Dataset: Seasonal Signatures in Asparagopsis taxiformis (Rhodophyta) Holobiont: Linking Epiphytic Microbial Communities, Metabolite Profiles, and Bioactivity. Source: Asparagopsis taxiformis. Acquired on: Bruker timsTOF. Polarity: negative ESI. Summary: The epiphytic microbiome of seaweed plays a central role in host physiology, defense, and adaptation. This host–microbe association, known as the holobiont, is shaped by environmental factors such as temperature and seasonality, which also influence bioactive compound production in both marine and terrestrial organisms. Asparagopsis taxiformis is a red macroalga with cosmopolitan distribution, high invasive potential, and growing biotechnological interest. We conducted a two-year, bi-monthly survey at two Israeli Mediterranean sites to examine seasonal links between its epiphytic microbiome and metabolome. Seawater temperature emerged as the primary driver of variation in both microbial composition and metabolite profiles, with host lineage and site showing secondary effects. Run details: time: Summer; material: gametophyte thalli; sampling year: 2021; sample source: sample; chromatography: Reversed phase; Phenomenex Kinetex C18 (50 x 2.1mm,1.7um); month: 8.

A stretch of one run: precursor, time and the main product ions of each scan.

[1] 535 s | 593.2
intense: m/z 126.9, 116.9

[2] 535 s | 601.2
moderate: m/z 269.2, 241.2, 113.0
intense: m/z 126.9, 126.9, 124.9

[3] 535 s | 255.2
intense: m/z 255.2

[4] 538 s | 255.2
faint: m/z 237.2
intense: m/z 255.2

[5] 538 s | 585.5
moderate: m/z 256.2
intense: m/z 255.2

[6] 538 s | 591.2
moderate: m/z 126.9
intense: m/z 256.2, 255.2

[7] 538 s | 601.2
faint: m/z 256.2
moderate: m/z 126.9, 126.9, 124.9
intense: m/z 255.2

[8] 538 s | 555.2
intense: m/z 301.2, 255.2, 126.9, 117.9

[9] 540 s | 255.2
faint: m/z 237.2
intense: m/z 255.2

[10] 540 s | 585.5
moderate: m/z 256.2
intense: m/z 255.2

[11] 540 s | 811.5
moderate: m/z 256.2
intense: m/z 255.2

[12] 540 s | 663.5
faint: m/z 618.5, 617.5, 409.3, 409.3, 257.2, 126.9
moderate: m/z 408.3, 407.3, 256.2
intense: m/z 255.2

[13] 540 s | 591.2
moderate: m/z 533.4, 256.2, 116.9, 116.9
intense: m/z 313.2, 255.2

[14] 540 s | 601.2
moderate: m/z 256.2, 126.9, 126.9, 124.9
intense: m/z 255.2

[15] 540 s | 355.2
moderate: m/z 355.3, 355.2, 311.2, 256.2, 116.9, 100.9
intense: m/z 255.2

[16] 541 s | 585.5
moderate: m/z 256.2
intense: m/z 255.2

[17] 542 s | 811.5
faint: m/z 279.2
moderate: m/z 256.2
intense: m/z 255.2

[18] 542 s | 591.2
moderate: m/z 313.2, 256.2
intense: m/z 255.2, 126.9

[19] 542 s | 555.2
intense: m/z 255.2, 126.9

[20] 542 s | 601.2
moderate: m/z 562.7, 256.2, 126.9, 124.9
intense: m/z 255.2, 126.9

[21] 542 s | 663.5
faint: m/z 619.5, 617.5, 601.4, 531.4, 409.3, 389.3, 271.1
moderate: m/z 408.3, 407.3, 256.2, 126.9
intense: m/z 255.2

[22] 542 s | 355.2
moderate: m/z 355.3, 116.9, 100.9
intense: m/z 256.2, 255.2

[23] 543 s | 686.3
moderate: m/z 312.3, 255.2, 183.6
intense: m/z 126.9

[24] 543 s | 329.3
faint: m/z 314.3, 313.3, 311.3, 246.1, 227.6
intense: m/z 329.3

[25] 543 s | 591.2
moderate: m/z 464.7, 256.2
intense: m/z 255.2, 126.9

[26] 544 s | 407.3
faint: m/z 243.2, 232.1
moderate: m/z 407.3, 391.3, 390.3
intense: m/z 389.3

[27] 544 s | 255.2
faint: m/z 237.2
intense: m/z 255.2

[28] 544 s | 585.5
moderate: m/z 256.2
intense: m/z 255.2

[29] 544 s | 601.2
moderate: m/z 270.8, 257.2, 256.2
intense: m/z 255.2, 126.9, 126.9, 124.9

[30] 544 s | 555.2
intense: m/z 255.2, 209.1
